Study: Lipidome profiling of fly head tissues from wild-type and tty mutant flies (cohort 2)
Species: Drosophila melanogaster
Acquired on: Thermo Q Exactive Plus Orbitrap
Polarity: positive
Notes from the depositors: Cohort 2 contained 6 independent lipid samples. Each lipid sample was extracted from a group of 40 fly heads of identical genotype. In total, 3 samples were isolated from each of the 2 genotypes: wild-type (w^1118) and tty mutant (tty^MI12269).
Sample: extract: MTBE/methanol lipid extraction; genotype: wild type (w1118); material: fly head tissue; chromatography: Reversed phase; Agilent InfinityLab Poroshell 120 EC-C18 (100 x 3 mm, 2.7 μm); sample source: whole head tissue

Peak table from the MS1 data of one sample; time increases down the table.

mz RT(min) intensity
377.320 11.53 7.9e5
429.336 11.53 3.7e5
557.209 11.53 2.8e5
605.449 11.53 1.7e5
478.410 11.53 1.4e5
305.244 11.54 3.1e5
872.528 11.54 2.5e5
816.567 11.54 2.4e5
469.238 11.54 1.6e5
492.236 11.54 1.3e5
395.330 11.55 8.2e5
425.311 11.56 2.0e5
343.201 11.57 9.2e5
403.213 11.57 8.2e5
381.231 11.57 6.4e5
491.233 11.57 4.1e5
447.293 11.57 3.6e5
419.185 11.57 2.4e5
321.240 11.57 2.3e5
877.483 11.57 1.4e5
707.450 11.57 1.4e5
397.203 11.57 1.3e5
588.447 11.58 2.9e5
425.204 11.58 1.7e5
506.418 11.58 1.4e5
631.464 11.58 9.4e5
407.313 11.58 4.0e5
318.938 11.58 2.4e5
321.210 11.59 1.6e5
381.267 11.59 1.6e5
356.279 11.60 8.1e5
485.439 11.60 5.9e5
593.402 11.60 3.0e5
794.554 11.60 2.5e5
344.204 11.60 1.9e5
385.331 11.60 1.4e5
609.482 11.61 1.2e6
713.467 11.61 2.4e5
625.447 11.61 2.0e5
421.185 11.61 2.0e5
603.466 11.61 1.7e5
351.286 11.62 4.7e5
311.294 11.62 2.1e5
795.056 11.63 2.2e5
357.282 11.63 1.8e5
453.333 11.64 2.5e5
561.535 11.64 1.6e5
441.355 11.64 1.8e5
331.203 11.65 2.0e5
509.344 11.65 1.4e5
336.326 11.66 1.1e6
824.444 11.66 7.2e5
567.380 11.66 6.7e5
540.340 11.66 5.9e5
545.398 11.66 2.9e5
773.043 11.66 1.7e5
376.318 11.66 1.6e5
848.527 11.66 1.6e5
434.383 11.66 1.4e5
439.339 11.67 1.9e5
846.426 11.67 1.9e5
790.312 11.67 1.5e5
485.216 11.67 1.5e5
354.336 11.68 1.5e5
359.311 11.69 3.8e5
520.364 11.69 1.3e5
510.451 11.70 2.7e5
772.541 11.70 2.3e5
812.294 11.70 2.1e5
495.269 11.70 1.6e5
825.448 11.71 3.5e5
437.345 11.72 1.7e5
795.557 11.72 1.3e5
423.308 11.73 5.8e5
381.261 11.73 3.4e5
750.528 11.73 1.7e5
414.430 11.74 1.9e5
418.352 11.74 1.6e5
433.307 11.75 2.5e5
479.392 11.76 1.1e6
560.523 11.76 2.5e5
383.315 11.76 1.8e5
429.240 11.76 1.7e5
424.311 11.76 1.5e5
436.342 11.77 6.0e5
376.305 11.77 5.0e5
464.373 11.77 2.7e5
380.313 11.77 1.9e5
559.519 11.78 6.4e5
459.423 11.79 1.1e6
416.373 11.79 7.7e5
756.480 11.79 3.8e5
434.311 11.79 2.4e5
373.322 11.79 1.8e5
395.304 11.79 1.4e5
521.456 11.79 1.3e5
395.313 11.80 2.0e5
824.528 11.82 6.2e5
444.404 11.82 3.0e5
807.501 11.82 2.6e5
778.462 11.82 1.5e5
460.427 11.82 1.5e5
728.515 11.82 1.3e5
472.436 11.83 1.2e6
312.326 11.83 6.1e5
334.308 11.83 3.0e5
409.271 11.83 2.5e5
830.486 11.83 2.4e5
851.465 11.83 1.9e5
547.519 11.84 7.1e5
808.505 11.84 1.4e5
857.517 11.85 4.8e5
829.483 11.85 4.7e5
879.499 11.86 1.1e6
597.487 11.86 5.8e5
320.292 11.86 3.1e5
365.302 11.86 1.6e5
344.984 11.86 1.3e5
547.472 11.87 5.3e5
901.481 11.88 3.7e5
313.329 11.89 1.4e5
918.635 11.90 1.5e5
598.491 11.92 2.6e5
521.381 11.92 2.4e5
444.274 11.92 1.4e5
897.124 11.93 1.4e5
736.512 11.94 3.9e5
741.467 11.95 2.3e5
732.480 11.96 1.8e5
820.450 11.96 1.4e5
650.475 11.97 3.2e5
896.622 11.97 1.6e5
837.952 11.97 1.3e5
875.110 11.98 1.6e5
402.227 11.98 1.4e5
848.441 11.99 4.5e5
826.961 12.00 2.6e5
390.394 12.00 1.8e5
837.450 12.00 1.5e5
807.485 12.00 1.3e5
785.505 12.01 4.2e5
552.196 12.01 2.7e5
711.646 12.01 1.3e5
383.292 12.02 6.4e5
431.262 12.02 1.4e5
451.339 12.02 2.5e5
346.339 12.03 5.3e5
627.447 12.03 1.3e5
852.595 12.04 1.9e5
874.609 12.04 1.9e5
851.546 12.05 6.0e5
605.465 12.05 3.3e5
664.517 12.05 2.5e5
855.498 12.07 9.4e5
877.480 12.07 2.8e5
573.487 12.08 8.5e5
833.517 12.08 4.7e5
405.299 12.09 1.8e5
647.491 12.09 1.7e5
834.520 12.10 2.6e5
762.527 12.11 7.4e5
704.652 12.11 6.0e5
708.414 12.11 5.3e5
574.490 12.11 4.2e5
573.535 12.11 3.0e5
722.430 12.11 2.8e5
439.461 12.11 2.5e5
830.582 12.11 2.5e5
442.367 12.11 2.3e5
853.097 12.11 2.3e5
745.501 12.11 1.5e5
495.569 12.11 1.4e5
567.534 12.11 1.3e5
645.567 12.11 1.3e5
333.219 12.12 4.1e5
371.351 12.12 3.8e5
608.428 12.12 2.3e5
389.381 12.12 1.4e5
394.337 12.13 4.3e5
411.430 12.13 3.3e5
494.565 12.14 4.0e5
397.415 12.14 2.2e5
709.418 12.14 2.1e5
831.084 12.14 2.0e5
730.631 12.14 1.3e5
622.313 12.14 1.3e5
369.383 12.15 6.8e5
321.315 12.15 6.0e5
378.295 12.15 2.8e5
808.569 12.15 2.3e5
864.977 12.15 1.3e5
903.496 12.16 8.9e5
388.378 12.16 5.5e5
822.501 12.16 4.3e5
861.538 12.16 2.9e5
768.486 12.16 2.0e5
385.331 12.16 1.3e5
853.480 12.17 3.2e5
341.351 12.17 1.8e5
947.501 12.17 1.7e5
